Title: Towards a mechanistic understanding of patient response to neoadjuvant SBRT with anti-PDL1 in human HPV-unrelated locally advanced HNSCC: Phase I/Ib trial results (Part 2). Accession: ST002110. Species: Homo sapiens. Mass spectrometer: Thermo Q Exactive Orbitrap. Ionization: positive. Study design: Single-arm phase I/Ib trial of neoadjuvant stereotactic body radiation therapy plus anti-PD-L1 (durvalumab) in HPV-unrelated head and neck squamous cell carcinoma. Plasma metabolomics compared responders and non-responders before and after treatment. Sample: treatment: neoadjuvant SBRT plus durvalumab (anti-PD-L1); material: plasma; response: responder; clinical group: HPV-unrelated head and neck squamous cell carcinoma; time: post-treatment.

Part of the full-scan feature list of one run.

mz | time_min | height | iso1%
189.134 | 0.64 | 1.7e5 | -
82.026 | 0.64 | 1.0e5 | -
186.912 | 0.65 | 1.7e5 | -
316.986 | 0.66 | 5.2e5 | -
98.919 | 0.66 | 4.6e5 | -
104.992 | 0.66 | 3.1e5 | -
298.052 | 0.66 | 1.9e5 | -
244.870 | 0.66 | 1.4e5 | -
222.888 | 0.66 | 4.8e5 | -
142.901 | 0.66 | 4.7e5 | -
106.050 | 0.66 | 4.4e5 | -
177.025 | 0.66 | 4.4e5 | -
250.996 | 0.66 | 4.4e5 | -
424.871 | 0.66 | 4.1e5 | -
214.836 | 0.66 | 3.9e5 | -
155.043 | 0.66 | 3.5e5 | -
101.071 | 0.66 | 3.1e5 | -
185.032 | 0.66 | 2.1e5 | -
434.886 | 0.67 | 4.7e5 | -
322.963 | 0.67 | 4.2e5 | -
422.874 | 0.67 | 4.0e5 | -
170.042 | 0.67 | 4.0e5 | -
79.042 | 0.67 | 3.6e5 | -
280.847 | 0.67 | 3.3e5 | -
205.068 | 0.67 | 2.9e5 | -
316.111 | 0.67 | 2.1e5 | -
371.103 | 0.67 | 1.9e5 | -
88.039 | 0.67 | 1.1e5 | -
119.083 | 0.67 | 4.4e5 | -
126.022 | 0.67 | 3.4e5 | -
127.039 | 0.67 | 1.9e5 | -
466.981 | 0.68 | 4.1e5 | -
188.128 | 0.68 | 3.7e5 | -
659.006 | 0.68 | 3.5e5 | -
570.966 | 0.68 | 2.1e5 | -
117.067 | 0.68 | 1.4e5 | -
171.076 | 0.68 | 1.2e5 | -
85.028 | 0.69 | 5.2e5 | -
122.096 | 0.69 | 5.0e5 | -
189.123 | 0.69 | 4.8e5 | -
212.007 | 0.69 | 4.8e5 | -
138.091 | 0.69 | 4.7e5 | -
153.138 | 0.69 | 4.5e5 | -
102.055 | 0.69 | 4.4e5 | -
88.112 | 0.69 | 4.3e5 | -
179.048 | 0.69 | 4.3e5 | -
153.066 | 0.69 | 4.3e5 | -
232.987 | 0.69 | 4.2e5 | -
132.987 | 0.69 | 4.1e5 | -
232.154 | 0.69 | 3.9e5 | -
527.001 | 0.69 | 3.9e5 | -
133.061 | 0.69 | 3.8e5 | -
137.046 | 0.69 | 3.5e5 | -
276.118 | 0.69 | 3.5e5 | -
194.117 | 0.69 | 3.4e5 | -
197.006 | 0.69 | 3.1e5 | -
282.119 | 0.69 | 3.0e5 | -
245.076 | 0.69 | 2.9e5 | -
741.010 | 0.69 | 2.9e5 | -
177.102 | 0.69 | 2.6e5 | -
336.105 | 0.69 | 2.6e5 | -
142.086 | 0.69 | 2.5e5 | -
254.970 | 0.69 | 2.5e5 | -
103.054 | 0.69 | 2.3e5 | -
162.076 | 0.69 | 1.9e5 | -
263.012 | 0.69 | 1.9e5 | -
69.070 | 0.69 | 1.9e5 | -
163.123 | 0.69 | 1.6e5 | -
149.064 | 0.69 | 1.5e5 | -
743.857 | 0.69 | 5.2e5 | -
442.975 | 0.69 | 3.9e5 | -
655.987 | 0.69 | 3.2e5 | -
637.016 | 0.69 | 2.8e5 | -
462.961 | 0.69 | 2.7e5 | -
763.828 | 0.69 | 2.7e5 | -
143.034 | 0.69 | 2.6e5 | -
455.960 | 0.69 | 1.8e5 | -
677.970 | 0.69 | 1.4e5 | -
148.112 | 0.70 | 4.5e5 | -
463.960 | 0.70 | 3.7e5 | -
287.979 | 0.70 | 3.4e5 | -
742.835 | 0.70 | 3.0e5 | -
761.828 | 0.70 | 2.5e5 | -
423.006 | 0.70 | 2.1e5 | -
495.930 | 0.70 | 2.1e5 | -
185.128 | 0.70 | 1.0e5 | -
806.802 | 0.70 | 7.8e4 | -
289.980 | 0.70 | 4.9e5 | -
717.840 | 0.70 | 2.8e5 | -
818.865 | 0.70 | 2.7e5 | -
207.149 | 0.70 | 2.7e5 | -
338.150 | 0.70 | 1.8e5 | -
173.078 | 0.70 | 1.7e5 | -
332.004 | 0.70 | 1.7e5 | -
278.024 | 0.70 | 1.6e5 | -
301.141 | 0.70 | 1.4e5 | -
276.986 | 0.70 | 1.1e5 | -
185.115 | 0.71 | 4.8e5 | -
90.526 | 0.71 | 4.2e5 | -
703.824 | 0.71 | 4.2e5 | -
